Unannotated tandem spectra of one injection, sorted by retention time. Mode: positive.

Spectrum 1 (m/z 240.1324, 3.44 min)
mass       I(rel)
=====================
105.0314   20
117.0888   12
123.0413   3
163.0745   100
164.0781   9

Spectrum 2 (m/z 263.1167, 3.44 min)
mass       I(rel)
=====================
105.0281   1
135.0845   1
139.0733   2
169.0997   1
180.0909   1
235.1354   1
261.1097   100
263.1178   21

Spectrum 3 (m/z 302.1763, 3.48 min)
mass       I(rel)
=====================
97.9894    5
123.0427   15
137.0701   4
185.1172   3
201.0765   3
201.1678   5
202.0840   3
204.0932   3
215.1012   5
219.1767   6
220.1108   5
225.0766   4
237.1847   5
247.0860   3
257.0685   4
259.1224   4
265.1795   5
302.1768   100

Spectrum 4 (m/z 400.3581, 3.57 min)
mass       I(rel)
=====================
215.0241   5
238.1555   8
247.1233   8
249.1465   7
256.1977   5
259.1591   6
285.0664   9
307.0608   6
311.1225   7
316.9389   5
335.2126   6
345.0493   7
352.0886   6
356.9890   7
363.2206   6
368.2358   7
383.2953   6
400.3586   100

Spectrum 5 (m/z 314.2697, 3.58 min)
mass       I(rel)
=====================
124.1051   2
140.0963   3
149.0580   100
150.0611   15
153.0860   3
158.1173   49
159.1202   3
172.1344   6
214.1005   3
243.0604   4
245.1473   3
250.2434   3
254.0220   2
256.1735   4
263.1508   4
296.2594   14
297.2581   3
314.2717   57

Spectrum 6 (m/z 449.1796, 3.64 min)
mass       I(rel)
=====================
147.1182   8
180.0994   8
204.0708   5
216.0847   5
217.0275   5
330.2581   6
332.6637   5
336.9964   5
356.7324   5
384.1653   7
384.6631   6
407.3497   5
411.2938   11
429.2892   7
430.3102   8
447.2477   10
447.2777   15
449.1800   100

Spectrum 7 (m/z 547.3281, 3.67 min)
mass       I(rel)
=====================
180.1005   24
233.0839   20
257.1642   14
337.1054   100
338.1125   14
379.1587   13
422.2429   71
423.2519   23
493.9638   11
514.0254   11
516.2028   14
523.6446   12
527.3562   11
531.2726   14
544.3629   12
545.2837   12
545.3573   16
547.3281   83

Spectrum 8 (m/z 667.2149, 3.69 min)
mass       I(rel)
=====================
180.1016   3
337.1070   53
338.0965   5
338.1191   4
351.2143   5
353.1015   100
354.1039   18
382.1889   3
454.1574   4
487.6557   3
511.1797   3
526.3562   3
543.1426   3
563.9287   3
642.2594   3
652.6208   4
664.1465   3
665.3289   3

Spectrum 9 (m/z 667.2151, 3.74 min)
mass       I(rel)
=====================
261.1047   5
335.1604   5
337.1038   97
338.1109   17
353.0988   100
354.1040   18
355.2780   6
358.1747   6
371.2114   6
375.2366   5
437.2499   5
505.6717   5
521.9644   5
598.2540   5
622.0333   5
624.0920   5
665.2477   5
665.3984   9

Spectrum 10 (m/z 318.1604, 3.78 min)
mass       I(rel)
=====================
82.0634    4
84.9555    8
126.0918   10
137.0558   14
149.0540   18
150.0596   11
161.1359   6
180.1022   100
181.1026   19
195.0510   5
206.0467   9
207.0551   5
210.1888   5
221.1221   5
224.0614   23
242.0711   8
287.1182   5
299.1605   5

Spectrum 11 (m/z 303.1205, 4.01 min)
mass       I(rel)
=====================
130.9989   4
137.1309   4
161.1314   7
188.0334   5
200.1429   5
204.0908   4
207.1760   3
216.0872   4
231.0246   3
232.1308   5
240.1143   4
260.1627   5
262.1737   3
275.8836   5
278.9351   7
279.0588   6
285.1739   4
303.1215   100

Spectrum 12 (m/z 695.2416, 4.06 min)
mass       I(rel)
=====================
166.0892   7
278.1484   7
337.1016   31
338.1142   10
369.1739   9
381.1314   100
381.1934   13
382.1356   29
382.2005   9
444.0704   7
517.6544   7
583.2864   10
619.1832   8
636.2386   8
653.2315   8
662.1481   7
693.3569   12
693.4321   14

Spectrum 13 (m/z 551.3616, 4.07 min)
mass       I(rel)
=====================
136.1102   11
180.1004   72
182.0823   9
259.1801   100
301.1963   12
305.1949   19
337.0979   14
353.2182   19
426.2771   10
467.2744   13
476.5672   11
498.8398   13
504.1407   9
511.3584   12
548.3726   14
549.0833   12
549.3688   25
551.3600   12

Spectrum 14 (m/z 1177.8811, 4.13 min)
mass       I(rel)
=====================
243.2143   1
339.2682   5
357.2801   100
358.2831   25
359.2864   4
375.2903   25
376.2934   6
393.3000   3
767.5844   6
768.5844   4
785.5914   83
786.5958   44
787.5984   12
788.6008   2

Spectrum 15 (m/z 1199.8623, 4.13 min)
mass       I(rel)
=====================
357.2750   1
413.2638   1
415.2831   99
416.2865   23
417.2906   3
433.2943   11
434.2984   3
805.5607   1
807.5729   100
808.5771   50
809.5820   14
810.5848   2

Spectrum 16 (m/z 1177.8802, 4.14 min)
mass       I(rel)
=====================
339.2703   5
340.2710   1
357.2797   100
358.2831   25
359.2883   3
373.2742   1
375.2911   25
376.2949   6
393.3018   4
767.5819   6
768.5828   4
769.5846   1
783.5783   4
784.5811   3
785.5919   90
786.5950   44
787.5980   13
788.6014   3

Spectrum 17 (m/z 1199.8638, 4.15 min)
mass       I(rel)
=====================
357.2803   1
413.2672   28
414.2733   8
415.2824   74
416.2875   18
417.2872   3
433.2938   10
434.2994   2
608.4150   2
608.9209   1
805.5567   11
806.5562   5
807.5736   100
808.5761   52
809.5806   11
810.5819   2

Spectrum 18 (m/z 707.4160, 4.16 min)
mass       I(rel)
=====================
105.0312   1
149.0586   100
150.0618   11
299.2612   1
315.1246   14
316.1258   2
357.2805   2

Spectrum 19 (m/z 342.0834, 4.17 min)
mass       I(rel)
=====================
105.0310   87
106.0335   11
149.0588   100
150.0643   9
163.0760   11
182.9737   5
200.9878   4
212.9813   7
220.9909   4
239.0005   15
265.0139   17
267.0151   6
281.0318   8
283.0265   91
284.0288   11
285.0298   4
340.1096   7
342.0841   17

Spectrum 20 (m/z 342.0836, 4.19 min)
mass       I(rel)
=====================
105.0313   65
106.0359   3
149.0585   100
150.0625   9
163.0748   12
194.9724   9
200.9839   4
212.9840   4
239.0023   16
265.0159   20
281.0310   5
283.0278   75
284.0319   12
285.0231   3
339.1108   3
340.1152   13
340.2620   3
342.0851   21

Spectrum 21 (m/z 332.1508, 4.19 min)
mass       I(rel)
=====================
105.0308   7
149.0587   100
150.0629   12
160.9906   1
179.0034   2
197.0141   2
273.0857   1

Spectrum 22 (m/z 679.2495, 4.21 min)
mass       I(rel)
=====================
125.0946   2
325.2767   2
334.0981   3
337.1060   71
338.1086   19
357.1195   2
357.2124   3
363.1245   5
365.1362   100
366.1405   19
367.1164   3
367.1456   3
367.1934   3
370.1546   2
391.0759   2
634.9745   3
677.4084   3
677.4448   6

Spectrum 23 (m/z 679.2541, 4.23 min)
mass       I(rel)
=====================
155.0807   3
165.0940   3
216.0664   3
337.1052   43
337.2753   3
338.1081   11
363.1186   3
365.1375   100
365.2153   4
366.1426   22
367.1420   3
372.8268   3
425.0520   3
439.9293   3
492.2032   3
565.0153   3
633.3559   3
677.4444   10

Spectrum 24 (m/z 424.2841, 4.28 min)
mass       I(rel)
=====================
76.9633    5
83.0727    7
85.0610    4
95.0832    5
158.0938   4
180.9864   4
191.0979   4
203.1812   5
215.1793   5
252.2707   42
270.2713   7
350.2510   6
365.1248   5
402.1960   4
406.2748   6
406.6828   5
415.8008   5
424.2792   100

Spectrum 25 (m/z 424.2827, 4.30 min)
mass       I(rel)
=====================
123.0504   3
137.1304   4
179.1406   4
219.1218   4
232.9235   4
252.2691   25
253.2558   5
269.9797   3
270.2790   13
271.2816   10
319.7352   4
326.0063   3
327.2292   3
349.1590   4
372.0100   4
406.2671   6
408.3024   4
424.2836   100

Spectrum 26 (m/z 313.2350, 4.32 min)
mass       I(rel)
=====================
81.0655    7
97.0647    9
109.1000   6
124.1179   7
130.0583   9
141.1248   6
149.0589   100
150.0624   8
168.1001   6
187.1153   5
203.0552   5
204.9346   6
219.8597   6
241.0871   6
243.2050   7
261.2206   5
277.2163   8
311.2484   6

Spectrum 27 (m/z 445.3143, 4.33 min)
mass       I(rel)
=====================
142.1239   4
149.0976   5
161.1284   3
165.1240   4
183.0657   3
193.1563   4
227.1990   4
251.1232   3
320.2083   3
325.2206   3
367.3479   3
372.2173   3
374.2080   3
389.3022   4
425.2680   5
432.3898   3
443.3181   3
445.3154   100

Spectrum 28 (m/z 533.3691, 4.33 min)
mass       I(rel)
=====================
133.0806   7
261.1392   9
293.1658   7
314.1320   7
363.2735   8
371.0602   8
387.1941   8
415.2782   9
454.3281   7
471.7546   7
496.6002   12
497.2784   7
503.0843   8
526.0765   7
531.2766   8
531.3192   10
531.3673   12
533.3644   100

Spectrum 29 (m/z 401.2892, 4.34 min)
mass       I(rel)
=====================
74.9290    2
163.0798   2
207.9551   2
221.1521   2
249.0543   2
269.1550   2
303.1538   2
304.1668   2
307.1337   2
325.9771   2
360.1255   2
366.2536   2
373.0537   2
383.3282   2
399.0798   3
399.2341   2
399.3156   4
401.2884   100

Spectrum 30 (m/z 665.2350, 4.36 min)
mass       I(rel)
=====================
197.1473   6
223.1241   5
233.0758   4
290.1245   4
337.1058   100
338.1091   32
339.1150   13
351.1229   98
352.1250   30
353.0760   4
353.1989   4
366.1920   4
565.0791   4
622.0298   5
626.3303   4
662.3712   4
663.3160   4
663.4234   4

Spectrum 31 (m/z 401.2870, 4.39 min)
mass       I(rel)
=====================
85.0978    4
109.0969   5
115.9529   6
133.9561   6
147.1161   4
171.1192   5
214.8144   4
273.2252   4
292.0524   4
296.2943   9
339.3119   5
343.2194   4
366.9972   12
377.9925   4
381.1034   5
399.0668   5
399.3069   18
401.2884   100

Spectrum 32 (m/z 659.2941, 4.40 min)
mass       I(rel)
=====================
133.0823   4
244.1184   5
336.1438   5
337.1097   21
337.2407   4
343.1729   4
343.2208   11
343.2543   4
345.1821   100
346.1874   16
347.2249   5
363.2068   5
367.1078   4
386.2246   6
422.2836   4
479.2513   4
643.4694   4
656.3396   4

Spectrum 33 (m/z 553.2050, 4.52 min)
mass       I(rel)
=====================
105.0329   4
149.0584   18
155.1055   6
210.1192   3
218.0695   4
323.1263   3
333.0977   8
333.2349   4
334.1056   5
343.1784   4
359.6679   4
494.6981   4
550.3804   5
550.7971   3
551.3210   19
551.5657   9
551.6473   4
553.2053   100

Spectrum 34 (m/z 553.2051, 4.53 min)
mass       I(rel)
=====================
85.0933    2
106.0468   2
149.0574   2
149.1465   2
245.2021   2
272.8279   2
281.1752   2
333.0936   4
356.2405   2
388.3133   4
432.1754   2
463.2639   3
495.3637   3
501.3246   2
551.3209   24
551.5670   7
551.6583   11
553.2061   100

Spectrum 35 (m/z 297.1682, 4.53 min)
mass       I(rel)
=====================
97.0573    4
107.0443   3
119.0820   6
123.1148   3
161.1245   3
166.0488   3
167.1082   3
171.0899   4
212.9573   6
221.9030   4
259.2185   3
268.0694   5
277.0702   3
277.2118   13
278.2126   4
279.2338   4
289.1861   3
297.1688   100

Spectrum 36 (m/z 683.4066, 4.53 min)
mass       I(rel)
=====================
80.0521    5
89.0572    6
144.0770   7
166.0896   10
188.1036   5
289.1923   5
337.1075   46
338.1083   47
339.1084   10
365.1374   100
366.1401   84
367.1449   20
368.1490   5
661.3899   7
676.4095   5
681.7381   8
681.7698   6
683.4029   53

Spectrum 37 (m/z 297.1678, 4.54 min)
mass       I(rel)
=====================
83.0469    4
93.0657    3
97.0989    6
99.0747    5
121.1025   4
124.1153   3
177.1264   3
179.1416   7
189.1653   4
197.0090   3
203.1382   3
259.2313   3
277.2156   17
278.2164   10
279.2094   3
280.2322   3
281.0273   3
297.1684   100

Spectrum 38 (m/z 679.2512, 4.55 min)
mass       I(rel)
=====================
133.0843   1
177.1082   2
265.1620   1
337.1059   52
337.2057   1
338.1093   10
355.2154   2
365.0676   1
365.1370   100
366.1386   20
367.1455   5
380.1942   1
654.3848   1

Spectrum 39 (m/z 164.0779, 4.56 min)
mass       I(rel)
=====================
105.0310   100
106.0356   12
145.0650   1
164.0785   39

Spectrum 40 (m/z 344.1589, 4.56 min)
mass       I(rel)
=====================
105.0307   12
106.0348   1
163.0745   100
164.0780   11

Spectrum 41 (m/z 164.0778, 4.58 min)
mass       I(rel)
=====================
81.0318    2
91.0499    3
95.0439    1
105.0304   100
106.0343   17
147.0902   1
164.0775   65

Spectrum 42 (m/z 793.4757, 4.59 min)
mass       I(rel)
=====================
89.0564    4
133.0828   6
155.0956   2
166.0922   2
177.1129   3
210.1132   2
221.1385   3
243.1489   2
247.2023   2
265.1603   2
291.2314   4
355.2283   2
365.1373   2
455.2252   1
790.4637   4
790.9919   17
791.4970   17
793.4729   100

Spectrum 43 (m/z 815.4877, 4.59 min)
mass       I(rel)
=====================
89.0559    4
133.0849   5
166.0916   2
175.0957   2
177.1113   5
188.1016   2
221.1397   4
247.2089   3
254.1429   2
265.1622   4
291.2336   2
333.2277   1
365.1336   1
451.2225   2
812.4807   6
813.0059   16
813.5040   13
815.4861   100

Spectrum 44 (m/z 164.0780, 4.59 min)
mass       I(rel)
=====================
105.0305   100
106.0339   14
148.0809   1
164.0782   36

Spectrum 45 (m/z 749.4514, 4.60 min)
mass       I(rel)
=====================
87.0399    1
89.0562    3
133.0844   6
155.0975   2
166.0893   2
175.0974   2
177.1128   6
199.1264   2
221.1373   3
247.2091   1
265.1696   1
291.2337   3
738.4519   2
738.9526   1
746.4383   4
746.9700   19
747.4692   16
749.4464   100

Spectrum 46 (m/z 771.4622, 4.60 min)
mass       I(rel)
=====================
89.0556    3
133.0851   7
177.1136   3
199.1273   2
221.1378   2
243.1501   2
247.2077   2
265.1654   2
291.2295   3
335.2578   2
365.1356   2
427.1114   3
445.1255   1
760.9755   2
768.4444   2
768.9796   22
769.4828   19
771.4598   100

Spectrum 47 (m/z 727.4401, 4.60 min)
mass       I(rel)
=====================
89.0574    4
133.0837   7
155.0953   1
166.0894   2
177.1130   4
199.1241   2
221.1396   2
243.1495   2
247.2062   3
265.1624   1
291.2302   3
451.2321   2
716.4475   2
716.9462   1
724.4262   3
724.9548   15
725.4547   9
727.4345   100

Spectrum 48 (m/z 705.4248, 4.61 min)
mass       I(rel)
=====================
133.0844   2
177.1120   2
221.1390   1
291.2332   1
365.1371   100
366.1404   19
367.1442   2
702.9431   8
703.4427   5
705.4216   37

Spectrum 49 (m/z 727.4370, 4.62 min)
mass       I(rel)
=====================
89.0561    3
133.0846   5
144.0773   1
166.0907   1
177.1116   4
188.1091   2
199.1236   1
221.1394   3
243.1525   2
247.2068   3
265.1649   2
291.2326   3
716.4386   1
716.9473   1
724.4239   2
724.9558   18
725.4580   14
727.4341   100

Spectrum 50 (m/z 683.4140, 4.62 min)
mass       I(rel)
=====================
89.0567    3
133.0850   5
166.0902   2
177.1111   5
188.1019   1
199.1242   1
221.1398   2
247.2068   1
291.2296   2
337.1070   2
338.1082   2
365.1364   8
366.1405   8
672.9177   1
680.3969   2
680.9303   11
681.4303   8
683.4089   100

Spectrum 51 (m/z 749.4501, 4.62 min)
mass       I(rel)
=====================
87.0396    2
89.0567    3
133.0841   4
144.0775   3
177.1123   3
188.1019   2
199.1235   1
221.1381   2
243.1526   1
291.2339   2
311.2020   1
407.2029   2
738.4507   2
738.9570   1
746.4371   3
746.9653   18
747.4691   13
749.4474   100

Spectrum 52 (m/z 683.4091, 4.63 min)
mass       I(rel)
=====================
89.0559    2
133.0844   4
166.0894   2
175.0948   1
177.1124   3
210.1173   1
221.1382   1
247.2049   1
265.1620   1
337.1058   1
365.1372   4
366.1413   3
672.4114   2
672.9152   2
680.4033   2
680.9281   16
681.4304   12
683.4080   100

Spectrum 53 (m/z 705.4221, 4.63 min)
mass       I(rel)
=====================
85.0964    1
89.0559    2
133.0836   4
177.1113   4
188.1033   3
221.1398   2
247.2093   1
254.1461   1
291.2332   2
309.1910   1
365.1391   16
366.1438   2
694.4332   1
694.9406   1
702.4110   1
702.9408   16
703.4436   14
705.4208   100

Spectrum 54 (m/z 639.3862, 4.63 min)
mass       I(rel)
=====================
85.0975    1
89.0564    4
121.0629   1
131.0682   1
133.0849   4
177.1122   4
199.1255   1
210.1195   1
221.1386   2
247.2058   2
291.2326   3
407.2076   1
628.3930   2
628.8859   1
636.3706   3
636.9025   7
637.4077   6
639.3827   100

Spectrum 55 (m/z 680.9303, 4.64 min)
mass       I(rel)
=====================
89.0568    12
133.0853   34
166.0930   12
177.1113   11
210.1176   7
221.1359   7
243.1506   7
247.2089   11
291.2330   9
337.1066   39
338.1116   8
365.1363   100
366.1377   23
367.1413   8
672.4186   17
672.9158   13
678.4546   9
680.9308   65

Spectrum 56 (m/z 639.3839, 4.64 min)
mass       I(rel)
=====================
89.0563    3
127.1473   1
133.0832   3
155.0977   2
165.0898   1
166.0890   1
177.1119   2
221.1396   2
243.1536   1
247.2047   1
265.1681   1
291.2333   2
628.3913   2
628.8912   2
636.3710   2
636.9037   14
637.4042   8
639.3821   100

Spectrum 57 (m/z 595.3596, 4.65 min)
mass       I(rel)
=====================
87.0422    1
89.0558    4
121.0629   1
127.1442   1
133.0844   6
155.0982   2
165.0886   1
177.1131   4
188.1029   1
221.1368   3
291.2322   2
311.2004   1
584.3669   4
584.8622   2
592.3463   2
592.8765   6
593.3729   3
595.3565   100

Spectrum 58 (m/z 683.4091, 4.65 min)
mass       I(rel)
=====================
85.0999    1
89.0566    3
133.0833   6
144.0776   1
177.1129   2
199.1200   1
221.1385   1
265.1665   3
291.2288   2
335.2692   1
337.0987   1
365.1345   2
366.1413   3
672.9315   2
680.4033   2
680.9304   14
681.4338   9
683.4083   100

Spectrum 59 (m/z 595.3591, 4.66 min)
mass       I(rel)
=====================
89.0558    2
121.0637   2
127.1500   1
133.0822   3
165.0924   2
166.0903   1
177.1116   3
221.1375   1
247.2034   1
291.2316   3
495.2534   1
521.2867   1
584.3654   3
584.8726   2
592.3480   3
592.8735   5
593.3765   3
595.3562   100

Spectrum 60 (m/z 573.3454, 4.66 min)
mass       I(rel)
=====================
89.0584    2
133.0860   4
155.1004   2
165.0911   2
166.0893   2
177.1127   2
210.1180   1
221.1405   2
291.2348   2
359.2937   2
499.7874   1
562.3507   2
562.8570   2
570.3339   3
570.6701   1
570.8644   6
571.3610   5
573.3428   100

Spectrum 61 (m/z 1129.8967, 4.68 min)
mass       I(rel)
=====================
149.1307   2
195.1385   2
209.1547   2
249.1862   2
263.2013   2
277.2179   2
323.2755   3
341.2852   8
342.2910   3
359.2955   100
360.2989   26
361.3034   3
699.5715   2
735.5892   7
736.5994   4
753.6008   23
754.6033   13
755.6107   3

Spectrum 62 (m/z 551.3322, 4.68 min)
mass       I(rel)
=====================
85.0985    2
89.0565    3
121.0631   1
127.0751   1
133.0830   6
144.0763   1
177.1098   1
221.1393   1
247.2008   1
291.2298   1
451.2340   1
477.2698   2
540.3404   2
540.8382   1
548.3265   2
548.8478   4
549.3529   5
551.3303   100

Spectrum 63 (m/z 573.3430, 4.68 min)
mass       I(rel)
=====================
87.0399    2
89.0572    2
102.0618   2
133.0856   3
166.0858   2
177.1092   4
188.1050   2
337.1064   3
359.2930   6
451.2318   2
562.8538   3
563.3525   2
570.3306   2
570.6688   4
570.8595   6
571.0004   7
571.3613   5
573.3434   100

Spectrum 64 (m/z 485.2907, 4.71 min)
mass       I(rel)
=====================
89.0552    5
96.0825    2
177.1076   3
180.1008   2
189.1523   3
247.2038   3
352.1849   2
401.1681   2
411.2233   5
417.2868   3
441.1740   2
451.2259   2
465.3553   3
482.2993   6
483.2919   4
483.3366   4
483.3687   3
485.2925   100

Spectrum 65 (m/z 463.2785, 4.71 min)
mass       I(rel)
=====================
86.1018    2
87.0433    2
89.0555    5
121.0596   4
122.0668   3
124.0815   3
133.0871   3
177.1189   3
183.1033   2
241.1378   3
337.1064   2
438.2935   3
440.1502   4
460.2650   4
460.7615   5
461.2770   3
461.3213   4
463.2790   100

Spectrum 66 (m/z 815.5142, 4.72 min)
mass       I(rel)
=====================
133.0870   2
144.0789   1
190.1198   1
315.1916   1
463.2540   1
473.2487   1
485.3319   1
513.2500   1
514.2598   1
516.2482   1
520.4191   1
574.2909   1
671.2865   1
812.5353   2
813.3813   2
813.4448   1
813.5026   2
815.5110   100

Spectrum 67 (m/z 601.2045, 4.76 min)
mass       I(rel)
=====================
167.0778   2
209.0776   2
233.0749   8
243.1507   2
266.2411   2
283.2629   5
297.2428   2
341.3083   2
381.0941   6
382.1057   2
388.2535   2
479.1658   4
522.2975   3
579.2886   2
598.3818   5
598.4521   2
599.3651   2
601.2020   100

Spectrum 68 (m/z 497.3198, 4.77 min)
mass       I(rel)
=====================
102.0635   3
103.0366   3
124.0790   3
133.0781   3
133.1046   3
150.1378   3
155.0981   3
165.0887   4
222.1494   3
241.2194   3
254.1505   4
281.1519   4
458.0939   3
478.1366   3
483.3591   3
486.3334   5
495.3373   5
497.3192   100

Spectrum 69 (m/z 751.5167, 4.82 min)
mass       I(rel)
=====================
117.0892   1
197.1171   1
229.1729   1
265.2550   1
321.2427   1
337.1109   1
516.3159   1
543.8655   1
584.3773   1
611.7934   1
708.8014   1
733.5372   1
747.5587   1
748.5795   1
749.3333   1
749.4953   5
749.9384   1
751.5178   100

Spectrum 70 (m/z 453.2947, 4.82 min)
mass       I(rel)
=====================
85.0969    2
89.0567    3
133.0857   9
137.0945   1
146.0936   4
154.0915   1
155.1015   1
177.1119   2
188.1037   2
212.1219   1
241.2176   1
243.1548   1
298.1865   1
351.2010   2
442.3036   1
450.8060   2
451.2787   2
453.2944   100

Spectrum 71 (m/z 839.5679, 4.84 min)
mass       I(rel)
=====================
133.0903   1
158.1058   1
365.1371   1
385.1819   1
398.2663   1
443.1310   1
452.2924   1
484.3265   1
580.0026   1
755.1791   1
818.6489   1
835.5303   1
835.6252   2
836.6190   2
837.4839   1
837.5456   5
837.6150   1
839.5710   100

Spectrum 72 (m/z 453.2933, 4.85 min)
mass       I(rel)
=====================
89.0542    1
109.0965   2
111.0711   1
124.0836   1
133.0844   3
144.0724   1
146.0849   1
177.1075   1
199.1280   2
221.1369   1
243.1452   1
307.2231   1
433.7950   1
448.4894   1
450.2852   2
450.7899   2
451.2934   1
453.2951   100

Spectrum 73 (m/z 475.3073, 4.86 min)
mass       I(rel)
=====================
89.0567    5
124.0805   2
133.0870   4
175.0980   1
177.1103   2
188.1029   1
190.1427   1
221.1386   3
232.1263   1
261.1203   1
449.1666   1
454.1742   1
464.3260   1
472.1757   1
472.2993   2
472.7999   1
473.3480   3
475.3065   100

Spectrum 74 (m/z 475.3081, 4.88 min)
mass       I(rel)
=====================
89.0573    3
117.0902   1
133.0847   3
144.0737   1
166.0890   2
177.1110   1
183.2114   1
221.1421   2
232.1283   1
373.2179   1
464.3157   2
464.8171   1
472.1764   1
472.3023   1
472.7931   1
472.8229   1
473.3117   1
475.3072   100

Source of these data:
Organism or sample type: Homo sapiens
Mass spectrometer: maXis
Material: feces
Clinical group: healthy
Title: DrugMetabolism
Keywords: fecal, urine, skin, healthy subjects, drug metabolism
